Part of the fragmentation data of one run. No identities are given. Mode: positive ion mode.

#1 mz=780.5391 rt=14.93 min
86.0963;4,184.0730;100,196.0729;21

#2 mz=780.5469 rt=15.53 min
98.0962;3,124.9996;3,184.0732;100,196.0733;27,264.2694;7,780.5510;14

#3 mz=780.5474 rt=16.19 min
86.0967;5,184.0731;100,196.0734;30,264.2689;3,780.5499;14

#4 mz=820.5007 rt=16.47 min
86.0957;5,137.0598;27,184.0734;96,196.0729;17,249.1854;19,277.1798;100,617.4747;15,802.4857;14,820.4958;46

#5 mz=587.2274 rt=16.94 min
121.1016;4,135.1181;3,455.2225;7,483.2191;15,511.2130;13,527.2090;6,543.2405;5,587.2283;100

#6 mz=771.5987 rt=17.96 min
86.0963;5,124.9997;4,184.0730;100,185.0762;14,769.5904;12

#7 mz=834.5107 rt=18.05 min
86.0965;5,104.1071;5,184.0734;100,249.1853;13,277.1803;61,649.5038;8,802.4868;6,832.5842;8,834.5128;29

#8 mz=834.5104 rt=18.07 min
86.0965;4,137.0594;18,184.0733;100,249.1850;17,277.1795;73,617.4793;10,649.5041;8,802.4872;8,832.5804;9,834.5105;35

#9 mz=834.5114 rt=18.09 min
86.0965;5,184.0730;100,231.1741;9,249.1849;15,277.1796;80,617.4755;10,649.5016;9,802.4851;8,832.5825;9,834.5113;36

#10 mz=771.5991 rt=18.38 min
86.0961;5,124.9994;4,184.0727;100,185.0759;13,769.5892;13

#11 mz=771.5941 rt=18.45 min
86.0962;4,124.9995;4,184.0728;100,185.0760;11,768.5851;12

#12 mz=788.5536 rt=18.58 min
86.0963;7,146.9819;11,184.0729;100,785.5820;3,788.5536;18

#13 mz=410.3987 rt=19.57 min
81.0696;3,95.0853;6,154.1586;11,172.1690;100,410.3976;28

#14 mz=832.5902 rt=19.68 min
104.1066;22,132.1011;7,184.0727;100,786.5477;7,830.5682;7,832.5880;32

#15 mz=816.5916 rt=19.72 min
104.1066;31,146.9811;13,184.0728;100,798.5869;4,814.5723;21,816.5938;43

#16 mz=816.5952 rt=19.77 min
104.1066;38,132.1013;15,146.9811;13,184.0726;100,798.5873;5,814.5712;19,816.5940;53

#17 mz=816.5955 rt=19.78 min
104.1066;46,132.1012;13,184.0726;100,798.5849;5,814.5744;20,816.5944;55

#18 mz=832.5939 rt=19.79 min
104.1065;35,132.1018;14,184.0727;100,786.5502;7,832.5865;51

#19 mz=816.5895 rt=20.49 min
104.1065;35,184.0726;100,755.4961;3,814.5735;24,816.5936;40

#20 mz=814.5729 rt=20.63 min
104.1066;12,184.0728;100,276.2686;12,794.6475;5,811.6008;5,814.5759;24

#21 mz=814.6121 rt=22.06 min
86.0965;4,184.0728;100,276.2687;14,794.6463;6,814.6165;91

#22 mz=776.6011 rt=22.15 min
86.0960;4,104.1067;42,184.0727;100,196.0727;21,776.5996;38

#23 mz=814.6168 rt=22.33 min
104.1067;17,184.0728;68,276.2686;11,794.6453;5,814.6160;100

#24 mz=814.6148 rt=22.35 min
104.1068;20,184.0727;75,276.2678;11,794.6476;4,814.6146;100

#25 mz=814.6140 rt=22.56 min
104.1068;27,146.9809;11,184.0728;100,276.2688;12,794.6488;5,814.6147;71

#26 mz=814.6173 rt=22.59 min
104.1067;31,184.0726;100,276.2674;12,811.5981;4,814.6145;72

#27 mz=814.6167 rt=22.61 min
104.1067;22,184.0727;100,276.2681;9,794.6476;5,811.6010;4,814.6141;54

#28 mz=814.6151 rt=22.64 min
104.1068;22,184.0728;100,276.2680;12,794.6428;5,814.6152;60

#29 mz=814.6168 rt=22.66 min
104.1066;19,184.0730;100,276.2682;8,794.6487;4,814.6151;47

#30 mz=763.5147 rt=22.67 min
86.0962;4,101.0707;24,124.9995;3,184.0728;100

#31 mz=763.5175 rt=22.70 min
86.0965;4,101.0707;40,124.9998;3,184.0729;100

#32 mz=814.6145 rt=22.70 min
104.1066;18,184.0729;100,276.2679;12,811.6019;5,814.6133;41

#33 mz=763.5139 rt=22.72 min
86.0961;4,101.0707;45,124.9997;3,184.0728;100

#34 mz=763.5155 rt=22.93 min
86.0962;6,101.0706;19,124.9994;4,184.0728;100

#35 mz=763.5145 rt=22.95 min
86.0962;4,101.0707;13,184.0729;100

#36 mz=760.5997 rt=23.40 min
86.0952;3,184.0732;100,236.1493;17,522.3777;13,760.6042;54

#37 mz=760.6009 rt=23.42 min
86.0966;4,184.0730;100,236.1497;14,522.3781;14,760.6028;54

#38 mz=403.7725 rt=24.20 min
71.0861;5,104.1074;48,162.9473;10,343.1945;100,403.7708;92

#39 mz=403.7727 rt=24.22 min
71.0857;5,104.1069;44,124.9995;13,343.1938;100,403.7702;75

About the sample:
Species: Orbicella faveolata
MS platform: impact II
Preparation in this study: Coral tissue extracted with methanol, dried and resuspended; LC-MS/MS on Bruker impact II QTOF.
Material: coral tissue extract
Health: healthy (SCTLD absent)
Setting: ECA
Time: Fall
Treatment: amoxicillin and epoxy
Study: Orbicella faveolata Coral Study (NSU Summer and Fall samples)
